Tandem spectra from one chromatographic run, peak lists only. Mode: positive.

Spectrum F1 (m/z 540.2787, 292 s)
162.1128(100)
133.1005(13)
481.2017(13)
417.1071(11)
538.2443(10)
371.0957(10)
355.0804(8)
357.0839(8)
83.0844(7)
368.1086(7)
165.0912(7)
537.3845(7)
200.9550(7)
408.1184(7)
142.0273(6)
538.3250(6)
399.0955(6)
482.1714(6)

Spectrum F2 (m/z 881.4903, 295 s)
881.4814(100)
593.3329(28)
468.2500(22)
760.4344(19)
879.4648(18)
368.1908(13)
594.3425(8)
595.3515(8)
877.4561(8)
591.3277(7)
587.2809(7)
343.1593(7)
757.3953(6)
761.4181(6)
756.4203(6)
592.3320(6)
878.4622(6)
86.0945(6)

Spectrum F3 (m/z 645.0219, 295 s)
645.0145(100)
303.1717(75)
305.1852(66)
611.3365(51)
177.0511(37)
124.0775(36)
418.1969(33)
573.2650(33)
292.1756(33)
593.3314(33)
433.1903(32)
518.2469(31)
126.0938(31)
359.1612(30)
474.2921(29)
168.1017(29)
178.0539(29)
610.3320(28)

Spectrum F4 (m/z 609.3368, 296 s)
484.2427(100)
317.1151(90)
318.1156(24)
485.2471(24)
486.2598(16)
343.1646(15)
331.1620(15)
570.1741(12)
466.2354(11)
468.2573(10)
361.1733(9)
180.1050(8)
571.1855(8)
126.0905(8)
150.0905(7)
293.1864(6)
525.1849(5)
487.2572(5)

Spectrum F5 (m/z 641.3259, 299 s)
516.2338(100)
429.1656(36)
517.2372(27)
301.1550(23)
431.1785(18)
302.1543(11)
518.2387(10)
329.1475(9)
430.1690(9)
460.1898(8)
432.1803(7)
303.1721(7)
303.1347(7)
223.1087(7)
289.1572(6)
304.1378(5)
401.1708(5)
224.0920(5)

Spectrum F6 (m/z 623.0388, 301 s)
623.0316(100)
540.0056(78)
464.2170(46)
465.2236(38)
477.9890(29)
589.3029(25)
558.0170(23)
466.2323(15)
393.9688(12)
348.2062(11)
475.9901(11)
421.2329(11)
455.9886(11)
301.1548(11)
541.0096(10)
590.3023(9)
406.2095(8)
299.1388(7)

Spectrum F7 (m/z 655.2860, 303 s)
526.2626(100)
180.0997(98)
298.2174(66)
177.0543(63)
159.0798(58)
529.1526(57)
238.1024(56)
360.0570(55)
532.2307(55)
220.9375(54)
461.1977(54)
345.1198(52)
512.2106(52)

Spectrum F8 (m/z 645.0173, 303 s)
180.1013(100)
305.1850(22)
645.0154(20)
126.0903(15)
177.0548(10)
643.3359(10)
181.1027(9)
331.1632(9)
412.1862(7)
609.3304(7)
545.3088(6)
301.1540(6)
308.1484(6)
591.3050(6)

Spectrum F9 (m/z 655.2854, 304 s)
321.1458(100)
238.1095(94)
126.0898(90)
495.2894(82)
303.1678(81)
653.3176(81)
399.1169(78)
598.3111(77)
287.9444(66)
597.2708(66)
289.1528(65)
622.0360(65)
293.1867(62)
329.1513(61)

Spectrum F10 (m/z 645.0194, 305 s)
645.0181(100)
180.1033(56)
643.3242(37)
146.0985(31)
302.1581(29)
291.1756(28)
643.2727(26)
624.2423(25)
305.1816(24)
352.1890(23)
622.3173(23)
177.1078(22)
642.3497(22)
469.2537(21)
561.2572(21)
295.1531(20)
339.1685(20)
541.7949(20)

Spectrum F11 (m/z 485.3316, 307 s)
162.1122(100)
189.1638(30)
231.1364(25)
187.1469(22)
219.1364(21)
161.1309(21)
119.0844(21)
185.1308(20)
159.1157(20)
133.0989(16)
147.1161(15)
201.1658(15)
107.0850(15)
173.1298(14)
121.1011(14)
175.1487(13)
163.1141(13)
163.1478(13)

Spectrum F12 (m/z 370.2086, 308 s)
132.0104(100)
86.0051(50)
310.1823(25)
264.1779(18)
105.0693(16)
93.0683(15)
91.0536(14)
116.0694(12)
324.1982(12)
95.0846(11)
119.0849(10)
146.0253(10)
81.0682(10)
311.1852(8)
195.1156(8)
134.0230(7)
111.0250(7)
133.0120(7)

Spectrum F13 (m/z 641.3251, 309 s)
516.2314(100)
517.2419(44)
301.1540(31)
431.1789(28)
429.1640(26)
432.1886(15)
124.0791(15)
133.0844(15)
89.0559(13)
303.1311(10)
430.1654(10)
641.3290(10)
498.2096(9)
433.1868(8)
274.1455(8)
302.1554(8)
166.0920(7)
177.1106(7)

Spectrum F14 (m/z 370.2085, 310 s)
132.0107(100)
310.1827(35)
86.0059(34)
93.0692(20)
105.0695(18)
119.0828(18)
146.0266(16)
324.1982(16)
121.1009(12)
264.1742(12)
91.0521(11)
192.0305(10)
131.0145(9)
86.9903(9)
137.0419(9)
116.0696(9)
85.0109(9)
247.9350(8)

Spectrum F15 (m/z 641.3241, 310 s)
516.2346(100)
429.1639(45)
431.1813(27)
133.0847(25)
301.1555(24)
517.2388(24)
102.0669(21)
80.0537(18)
177.1131(17)
89.0587(16)
430.1697(13)
303.1716(12)
303.1313(12)
329.1603(10)
146.0930(10)
518.2411(9)
401.1735(7)
327.1254(6)

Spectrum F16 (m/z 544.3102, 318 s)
162.1116(100)
485.2274(12)
163.1145(11)
486.2360(9)
541.3052(4)

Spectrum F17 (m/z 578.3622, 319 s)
505.3348(100)
162.1113(28)
506.3374(26)
517.1767(16)
283.0284(14)
180.1089(12)
237.9168(11)
364.9707(11)
568.0977(10)
477.1448(10)
518.3626(10)
521.2494(10)

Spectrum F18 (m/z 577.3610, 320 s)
577.3561(100)
505.3330(29)
506.3320(12)
448.1526(9)
97.0664(9)
449.1431(8)
177.0564(7)
162.9232(6)
575.2752(6)
335.6534(6)

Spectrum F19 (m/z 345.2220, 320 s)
285.1956(100)
146.0587(45)
284.2032(39)
184.0747(39)
91.0531(30)
219.0760(28)
345.2174(28)
206.0682(23)
170.0592(21)
286.1973(20)
187.0848(19)
147.0552(18)
161.0705(18)
172.0386(17)
201.0652(16)
216.0656(13)
185.0697(12)
205.0614(11)

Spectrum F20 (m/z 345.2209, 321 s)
285.1969(100)
184.0737(35)
146.0592(35)
147.0559(30)
284.2018(27)
286.1999(26)
185.0700(22)
170.0607(21)
187.0869(17)
219.0764(16)
123.0554(16)
160.0626(16)
199.0893(15)
161.0696(12)
299.2115(11)
198.0952(10)
200.0972(10)
186.0765(9)

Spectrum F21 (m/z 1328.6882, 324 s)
458.2170(100)
459.2197(35)
436.2343(11)
909.4113(6)
460.2220(5)

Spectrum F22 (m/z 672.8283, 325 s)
291.1490(100)
235.0977(95)
306.1714(77)
492.1925(54)
418.2231(43)
207.0914(35)
352.1768(33)
408.2289(31)
436.2346(29)
362.2232(29)
455.2082(21)
292.1523(21)
307.1743(18)
474.1816(16)
419.2272(15)
236.0996(15)
493.1955(14)
455.7087(12)

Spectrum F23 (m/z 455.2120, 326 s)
300.1467(100)
207.0913(83)
328.1530(48)
430.2097(36)
235.0972(24)
306.1710(18)
179.0850(14)
271.1328(12)
301.1498(12)
208.0946(10)
285.1362(10)
229.0730(9)
346.1514(9)
401.1965(8)
415.2001(8)
178.0769(7)
291.1496(6)
364.1336(6)

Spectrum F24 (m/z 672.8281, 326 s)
235.0976(100)
291.1491(97)
306.1713(86)
418.2242(51)
492.1934(50)
207.0914(36)
362.2231(34)
352.1769(32)
436.2349(26)
408.2303(26)
292.1519(21)
474.1807(19)
455.2077(18)
493.1965(15)
236.0996(15)
419.2274(14)
307.1738(14)
464.1859(13)

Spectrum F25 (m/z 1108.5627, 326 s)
436.2341(100)
909.4095(51)
672.8201(28)
437.2367(28)
910.4123(27)
673.3224(22)
408.2287(14)
418.2231(14)
911.4150(8)
673.8239(8)
306.1719(6)
235.0971(4)
438.2383(4)
362.2228(4)

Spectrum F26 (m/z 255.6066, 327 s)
247.0537(100)
225.0583(21)
254.0509(15)
207.0923(15)
232.0424(15)
234.0246(15)
192.0775(14)
252.0367(14)
207.0452(12)
250.0580(12)
251.0529(11)
242.0457(10)
180.0796(10)
178.0805(10)

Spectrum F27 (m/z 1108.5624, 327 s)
436.2334(100)
909.4088(46)
437.2380(27)
910.4153(23)
672.8215(23)
673.3245(21)
418.2233(15)
408.2287(14)
911.4179(9)
306.1722(7)
673.8207(7)
419.2271(6)
291.1494(4)

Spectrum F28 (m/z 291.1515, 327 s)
180.0806(100)
165.0693(47)
208.0749(39)
192.0800(34)
152.0612(25)
194.0941(22)
191.0721(21)
153.0698(21)
210.0918(20)
190.0660(19)
181.0633(19)
193.0867(18)
179.0772(18)
178.0665(15)
235.0853(13)
209.1062(11)
166.0753(9)
195.0976(8)

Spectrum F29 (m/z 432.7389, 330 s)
207.0911(100)
235.0966(82)
291.1488(67)
306.1694(21)
180.0800(12)
190.0648(9)
208.0952(6)
292.1527(6)
210.0927(6)
206.0860(5)
236.1015(5)
192.0747(4)

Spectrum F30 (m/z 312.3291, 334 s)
312.3252(100)
172.1683(28)
186.2194(21)
109.1012(8)
288.9224(4)

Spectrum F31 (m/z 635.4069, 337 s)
635.3992(100)
563.3666(14)
124.0795(6)
380.1377(6)
573.1890(5)
284.2205(5)

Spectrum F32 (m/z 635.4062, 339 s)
635.3994(100)
563.3830(12)
565.2215(8)
408.0775(7)
465.2528(7)
109.1007(6)
438.2079(6)
600.3040(6)
455.1643(5)
461.2255(5)
541.8034(5)

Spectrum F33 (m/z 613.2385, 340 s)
613.2322(100)
570.1778(69)
462.1318(51)
478.1983(50)
571.1766(36)
463.1354(25)
572.1921(17)
435.1467(14)
464.1395(9)
423.1132(9)
413.2651(9)
477.1994(8)
479.2065(8)
520.1484(7)
443.1018(6)
142.9359(6)
504.9757(6)
429.6592(6)

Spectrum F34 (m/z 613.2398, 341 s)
613.2313(100)
570.1763(72)
462.1333(61)
478.1999(40)
571.1796(34)
463.1354(15)
479.2036(11)
436.1507(11)
435.1438(10)
456.1116(10)
424.1146(8)
572.1808(8)
423.1144(7)
413.2643(5)
508.1797(4)
458.2405(4)
552.1616(4)
289.1380(4)

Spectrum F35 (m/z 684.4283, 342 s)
162.1111(100)
398.2322(15)
625.3407(12)
500.2598(12)
163.1134(9)
626.3466(5)
399.2363(4)
682.4515(4)
681.4357(4)
527.1136(4)

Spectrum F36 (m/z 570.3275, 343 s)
308.1450(100)
440.2202(71)
438.2106(52)
162.1120(39)
294.1295(25)
306.1281(23)
436.1913(20)
466.1977(20)
422.2135(19)
250.1068(18)
280.1524(16)
276.1171(14)
296.1424(11)
422.1433(10)
439.2102(10)
309.1434(10)
380.1763(9)
402.1778(9)

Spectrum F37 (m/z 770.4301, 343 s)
210.1105(100)
303.1711(37)
335.2000(20)
509.2558(17)
333.1811(13)
301.1585(11)
711.3927(8)
211.1108(7)
610.7368(7)
336.1980(6)
710.3936(6)
383.2071(5)
470.1265(5)
714.4525(5)
413.2542(5)
168.1012(5)

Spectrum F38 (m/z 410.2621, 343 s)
291.1458(100)
355.2631(89)
325.2498(88)
408.2497(60)
400.7405(54)
189.1630(54)
292.1515(51)
337.2495(51)
145.1030(49)
327.2713(47)
352.0973(44)
279.2023(43)

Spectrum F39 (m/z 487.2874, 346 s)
162.1120(100)
428.2093(17)
163.1139(10)
445.2260(8)
484.3190(6)
326.1816(6)
427.2198(6)
121.0992(6)
280.1707(5)
109.0996(5)
429.2194(5)
123.0808(5)
139.1094(5)
443.2732(4)
178.0729(4)

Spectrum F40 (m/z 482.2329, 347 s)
467.2042(100)
468.2089(41)
482.2259(39)
343.1307(30)
408.1943(28)
299.1357(28)
162.1100(23)
409.1943(14)
433.2307(14)
394.1746(13)
422.1998(10)
406.1823(10)
301.1623(9)
123.0778(9)
364.2029(9)
423.2051(9)
147.1140(8)
393.1660(8)

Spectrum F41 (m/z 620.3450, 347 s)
540.0055(100)
162.1117(57)
477.9908(31)
558.0193(29)
475.9952(18)
393.9694(15)
413.9824(12)
455.9878(11)
415.9723(8)
478.9912(7)
541.0084(7)
351.9579(7)
331.9507(6)

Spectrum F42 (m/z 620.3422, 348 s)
540.0052(100)
477.9885(42)
162.1121(33)
558.0175(31)
475.9922(20)
413.9726(18)
393.9701(18)
455.9884(15)
541.0063(10)
415.9731(9)
351.9611(9)
331.9534(9)
333.9484(6)
457.9821(6)
478.9931(5)
559.0184(5)

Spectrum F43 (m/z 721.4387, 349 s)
437.1951(100)
438.1966(32)
124.0784(10)
718.4269(7)
162.1085(7)
510.1345(6)
439.2042(5)

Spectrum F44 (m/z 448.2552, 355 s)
132.0104(100)
388.2312(23)
86.0050(22)
93.0697(21)
402.2485(18)
116.0694(17)
105.0701(17)
117.0674(16)
133.1013(14)
342.2231(14)
448.2532(14)
160.0424(11)
91.0534(11)
119.0840(10)
129.0686(9)
358.1808(9)
111.0261(8)
131.0150(8)

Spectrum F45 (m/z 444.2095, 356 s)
132.0104(100)
411.2057(65)
375.1877(41)
357.1740(38)
402.2466(21)
339.1623(18)
412.2112(18)
95.0835(16)
84.9604(15)
422.2325(14)
133.1002(14)
388.2269(13)
385.1744(13)
145.1007(13)
429.2142(13)
157.0997(11)
421.1923(11)
439.1956(11)

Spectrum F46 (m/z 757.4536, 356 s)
458.2163(100)
711.4127(95)
712.4172(43)
693.4000(37)
694.4057(29)
675.3834(25)
430.2094(15)
676.3938(15)
180.1019(14)
300.1462(12)
695.4150(12)
181.1029(9)
754.4795(7)
328.1508(7)
713.4236(6)
129.1039(6)
207.0997(6)
147.1227(6)

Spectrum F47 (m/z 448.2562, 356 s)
132.0111(100)
91.0537(20)
119.0854(18)
86.0048(16)
105.0684(16)
131.0845(15)
117.0692(14)
388.2313(13)
129.0707(12)
116.0689(11)
131.0142(11)
402.2441(11)
133.1007(11)
342.2280(10)
146.0264(10)
157.1025(9)
134.0074(9)
88.0379(8)

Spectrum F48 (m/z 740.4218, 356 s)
180.1015(100)
181.1050(14)
305.1858(11)

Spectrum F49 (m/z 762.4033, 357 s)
458.2159(100)
459.2207(26)
430.2115(10)
300.1442(10)
460.2241(6)
180.1027(5)
328.1462(5)

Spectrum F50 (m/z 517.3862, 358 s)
449.2576(100)
431.2485(83)
467.2700(60)
517.3832(49)
450.2635(21)
413.2403(21)
515.3696(21)
432.2579(17)
468.2732(10)
357.2782(7)
228.1385(6)
163.1493(6)
378.2072(6)
487.3718(5)
100.0777(5)
422.7502(5)
371.3245(5)
482.2728(5)

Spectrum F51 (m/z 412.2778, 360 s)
357.2770(100)
358.2826(18)
355.2668(12)
215.1805(9)
195.1359(9)
221.1517(9)
261.1862(9)
175.1467(9)
207.1395(7)
119.0845(7)
275.2032(6)
337.2551(6)
373.2822(6)
147.1170(6)
95.0833(6)
133.0989(6)
209.1521(6)
191.1402(5)

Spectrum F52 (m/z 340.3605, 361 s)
340.3577(100)
200.1990(20)
186.2214(18)
184.2052(5)
279.2083(5)
161.1338(4)
93.0684(4)
321.2539(3)
145.0994(3)
194.0126(3)

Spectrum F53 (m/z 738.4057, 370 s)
301.1548(100)
180.1012(52)
303.1757(33)
302.1583(25)
304.1706(6)
452.2921(5)
231.0964(5)
459.0399(5)

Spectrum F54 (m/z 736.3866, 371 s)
180.1016(100)
301.1514(27)
303.1754(16)
305.1853(13)
181.1050(8)

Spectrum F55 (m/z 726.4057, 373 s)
181.0965(100)
263.1546(45)
192.0800(33)
372.1694(27)
497.2544(17)
182.1002(16)
264.1555(15)
309.1565(15)
375.2097(13)
393.2189(12)
193.0836(11)
163.0836(8)
210.0884(7)
371.1526(7)
265.1556(6)
164.0923(6)
266.1147(6)
103.0727(5)

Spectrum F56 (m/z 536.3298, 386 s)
237.1129(100)
494.1575(91)
207.0893(40)
402.1097(33)
235.0968(31)
495.1635(25)
194.0959(19)
192.0791(13)
335.1842(13)
236.0990(10)
418.1856(9)
131.0841(9)
109.1014(7)
417.1730(6)
329.1998(6)
402.1849(6)
307.1835(6)
180.0800(6)

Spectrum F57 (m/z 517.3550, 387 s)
517.3493(100)
380.2014(14)
394.1773(10)
277.1026(9)
515.3339(8)
407.1851(6)
381.2000(6)
376.1754(6)
251.1256(5)
238.1012(5)
397.1339(5)
324.9467(5)
320.1431(5)
406.1785(5)
101.0597(4)
321.1485(4)
379.1792(4)
294.1237(4)

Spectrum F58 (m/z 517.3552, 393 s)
517.3504(100)
515.3343(40)
497.3302(22)
498.3256(6)
213.0191(5)
500.3489(4)
293.1644(3)
489.2801(3)

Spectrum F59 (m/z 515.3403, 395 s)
515.3326(100)
497.3246(52)
498.3261(14)
479.3217(11)
213.0220(8)

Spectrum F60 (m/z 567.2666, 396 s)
567.2603(100)
539.2730(26)
540.2670(8)
565.2557(8)
511.2733(7)
495.2423(5)
119.0828(5)
529.3220(5)
485.1248(5)
177.1310(4)
561.3179(4)
545.3140(4)

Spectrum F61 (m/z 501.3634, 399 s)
501.3566(100)
499.3752(13)
447.2464(7)
104.1069(5)
158.9624(5)
109.0979(5)
449.2690(4)
153.0581(4)

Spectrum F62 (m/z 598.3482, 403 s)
575.3274(100)
593.3380(56)
529.3195(44)
576.3290(35)
547.3308(33)
511.3116(26)
557.3157(22)
594.3412(19)
595.3480(19)
531.3344(17)
530.3259(16)
493.3040(14)
548.3310(12)
596.3484(9)
577.3317(9)
549.3447(8)
512.3132(8)
539.2720(6)

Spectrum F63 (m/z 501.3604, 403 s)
501.3537(100)
499.3733(11)
177.0917(1)
469.3626(1)
191.0232(1)
84.0820(1)
181.0970(1)
253.2735(1)

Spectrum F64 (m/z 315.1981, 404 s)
225.1577(100)
234.1660(39)
247.1529(27)
201.1623(25)
216.1536(20)
238.1501(20)
256.1558(19)
56.9638(17)
224.1502(13)
119.0855(11)
135.1199(11)
159.1170(10)
175.1542(9)
133.0988(9)
97.9913(9)
116.0041(9)
189.1656(9)
123.1132(8)

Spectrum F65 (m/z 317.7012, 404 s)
225.1580(100)
216.1519(29)
234.1632(25)
247.1521(24)
135.1169(21)
97.9913(18)
119.0846(17)
201.1639(16)
203.1800(11)
256.1571(11)
109.0994(11)
133.1010(11)
265.1586(10)
189.1637(10)
95.0834(9)
147.1147(9)
215.1813(9)
273.1187(8)

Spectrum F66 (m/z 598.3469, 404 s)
575.3257(100)
593.3329(80)
529.3204(72)
576.3300(52)
557.3176(30)
530.3200(28)
531.3326(27)
547.3301(27)
548.3311(27)
511.3093(23)
594.3423(21)
493.2976(17)
595.3531(16)
512.3124(16)
577.3309(15)
558.3226(12)
494.3098(11)
549.3484(10)

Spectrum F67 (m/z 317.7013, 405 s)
225.1571(100)
216.1499(21)
256.1579(18)
133.1009(18)
247.1534(17)
135.1171(14)
265.1624(13)
234.1636(11)
228.1431(11)
93.0698(10)
119.0844(10)
224.1467(9)
238.1458(9)
161.1287(9)
190.1655(8)
109.1021(8)
197.1008(7)
203.1806(7)

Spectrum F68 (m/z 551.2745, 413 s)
507.2299(100)
549.3716(47)
423.2482(44)
201.1215(41)
475.2088(40)
499.2206(40)
263.1686(38)
515.2333(38)
492.4640(37)
207.9978(36)
478.2298(36)
386.1912(35)
365.1049(35)
119.0839(34)
237.1144(34)
549.2496(34)

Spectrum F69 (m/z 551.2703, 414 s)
551.2639(100)
475.2086(12)
507.2473(10)
463.2157(10)
473.2061(7)
508.2364(7)
457.2175(6)
452.2782(6)
352.1667(5)
549.3823(5)

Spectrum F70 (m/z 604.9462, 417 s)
359.2939(100)
360.2983(29)
415.2533(19)
357.2791(18)
341.2851(12)
433.2632(11)
397.2427(11)
95.0842(7)
109.1028(7)
231.2083(7)
163.1492(7)
263.2023(7)
195.1371(7)
342.2860(6)
191.1776(6)
181.1227(5)
602.3205(5)
121.0992(5)

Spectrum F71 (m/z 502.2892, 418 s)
451.2736(100)
433.2627(75)
415.2521(45)
397.2422(26)
452.2751(26)
434.2653(20)
416.2588(16)
453.2781(6)
398.2462(6)
499.3749(6)

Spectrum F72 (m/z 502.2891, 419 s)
451.2730(100)
433.2625(92)
415.2507(63)
452.2753(30)
397.2425(23)
434.2666(23)
416.2506(15)
499.3791(13)
398.2451(10)
453.2737(8)

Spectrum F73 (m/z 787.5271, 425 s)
787.5204(100)
449.2546(52)
450.2532(22)
431.2490(22)
785.4688(20)
413.2335(14)
432.2476(8)
414.2338(7)
435.2491(5)
258.1068(4)

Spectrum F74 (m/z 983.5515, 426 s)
983.5403(100)
379.1680(1)
778.7529(1)

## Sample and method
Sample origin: Homo sapiens
Acquired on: maXis
Preparation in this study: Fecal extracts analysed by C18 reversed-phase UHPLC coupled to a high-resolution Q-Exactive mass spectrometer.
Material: feces
Clinical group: ulcerative colitis
Project: IBD Severity Part 2 Human Samples
Keywords: Human, IBD, Fecal, Serum
